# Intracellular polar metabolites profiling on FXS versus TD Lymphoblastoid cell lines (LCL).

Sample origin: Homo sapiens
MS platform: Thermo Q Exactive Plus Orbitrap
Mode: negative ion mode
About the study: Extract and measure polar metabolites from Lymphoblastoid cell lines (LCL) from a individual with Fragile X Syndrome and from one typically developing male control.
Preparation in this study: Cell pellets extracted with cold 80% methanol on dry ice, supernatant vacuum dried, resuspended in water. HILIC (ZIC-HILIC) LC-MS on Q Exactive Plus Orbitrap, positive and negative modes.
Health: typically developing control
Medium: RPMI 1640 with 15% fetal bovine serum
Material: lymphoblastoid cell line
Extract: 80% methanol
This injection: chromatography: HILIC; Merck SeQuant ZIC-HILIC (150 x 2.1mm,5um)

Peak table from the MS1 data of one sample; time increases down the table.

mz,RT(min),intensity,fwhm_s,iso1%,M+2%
89.013,10.76,5.5e4,9,-,-
185.046,10.76,5.5e4,9,-,-
149.054,10.76,5.4e4,6,-,-
162.030,10.76,5.3e4,10,-,-
219.088,10.76,5.0e4,7,-,-
217.073,10.76,4.9e4,7,-,-
223.074,10.76,4.9e4,4,-,-
187.073,10.76,4.9e4,9,-,-
167.057,10.76,4.7e4,20,-,-
190.062,10.76,4.7e4,9,-,-
227.105,10.76,4.6e4,4,-,-
76.987,10.76,4.5e4,6,-,-
180.077,10.76,4.4e4,9,-,-
253.084,10.76,4.1e4,7,-,-
147.055,10.76,4.1e4,7,-,-
550.937,10.76,7.6e4,15,24,15
251.962,10.78,3.2e5,13,24,-
306.067,10.78,6.4e4,13,-,-
274.965,10.78,5.6e4,12,18,-
252.960,10.78,5.2e4,12,-,-
558.039,10.78,5.1e4,10,56,-
199.097,10.78,4.3e4,32,-,-
667.066,10.79,1.1e5,12,50,55
522.942,10.79,9.2e4,12,22,11
404.044,10.79,4.2e4,19,-,-
439.076,10.81,6.0e4,9,-,-
493.947,10.81,5.8e4,9,43,-
261.073,10.81,5.7e4,13,-,-
80.964,10.83,2.2e5,15,-,-
275.018,10.83,1.5e5,13,5,-
372.985,10.83,1.3e5,10,-,-
282.953,10.83,1.3e5,13,-,-
709.115,10.83,9.8e4,10,-,-
333.029,10.83,4.3e4,9,-,-
254.904,10.84,8.8e4,13,-,-
247.057,10.84,8.3e4,10,-,-
174.937,10.86,2.7e5,15,-,-
602.911,10.86,8.5e4,16,-,-
224.094,10.86,5.0e4,6,-,-
172.051,10.86,4.3e4,15,-,-
98.973,10.86,4.2e4,12,-,-
196.931,10.88,1.2e5,10,-,-
164.082,10.88,7.1e4,28,-,-
79.956,10.88,5.1e4,10,-,-
157.116,10.88,5.0e4,26,-,-
217.073,10.88,4.7e4,16,-,-
153.030,10.88,4.7e4,51,-,-
159.129,10.88,4.1e4,9,-,-
216.909,10.91,3.7e5,9,-,-
97.958,10.91,1.5e5,12,-,-
118.941,10.91,1.4e5,13,-,-
442.018,10.91,1.2e5,15,17,-
176.916,10.91,1.1e5,10,-,-
195.926,10.91,1.0e5,10,-,-
136.939,10.91,5.1e4,10,-,-
137.096,10.91,4.2e4,10,-,-
157.129,10.91,4.1e4,9,-,-
336.859,10.91,4.0e4,7,-,-
96.955,10.93,7.2e4,6,-,-
80.010,10.93,5.3e4,286,-,-
99.080,10.93,5.2e4,20,-,-
88.039,10.95,3.7e5,17,-,-
73.028,10.95,3.6e5,29,-,-
115.039,10.95,3.2e5,41,-,-
76.003,10.95,9.4e4,15,-,-
288.987,10.95,5.2e4,8,-,-
72.992,10.95,4.9e4,55,-,-
87.019,10.95,4.8e4,242,-,-
238.901,10.95,4.0e4,9,-,-
120.056,10.98,4.2e5,34,-,-
133.051,10.98,4.1e5,23,-,-
108.019,10.98,4.0e5,17,-,-
175.062,10.98,3.8e5,25,-,-
186.078,10.98,3.6e5,25,9,-
150.066,10.98,3.6e5,16,-,-
124.050,10.98,3.4e5,13,-,-
111.019,10.98,3.2e5,248,-,-
147.067,10.98,3.2e5,23,-,-
110.035,10.98,3.2e5,31,-,-
93.008,10.98,3.1e5,20,-,-
90.008,10.98,3.0e5,35,-,-
149.046,10.98,3.0e5,17,-,-
105.045,10.98,3.0e5,25,-,-
162.066,10.98,2.9e5,23,-,-
123.055,10.98,2.8e5,31,-,-
125.035,10.98,2.7e5,15,-,-
189.078,10.98,2.7e5,15,-,-
177.077,10.98,2.6e5,13,-,-
172.062,10.98,2.5e5,25,-,-
202.073,10.98,2.1e5,19,-,-
160.051,10.98,2.1e5,13,-,-
144.056,10.98,2.0e5,12,-,-
198.078,10.98,2.0e5,34,-,-
146.035,10.98,2.0e5,22,-,-
173.046,10.98,2.0e5,34,-,-
138.066,10.98,1.9e5,10,-,-
94.003,10.98,1.8e5,16,-,-
173.082,10.98,1.8e5,25,-,-
184.062,10.98,1.7e5,10,-,-
158.046,10.98,1.7e5,15,-,-
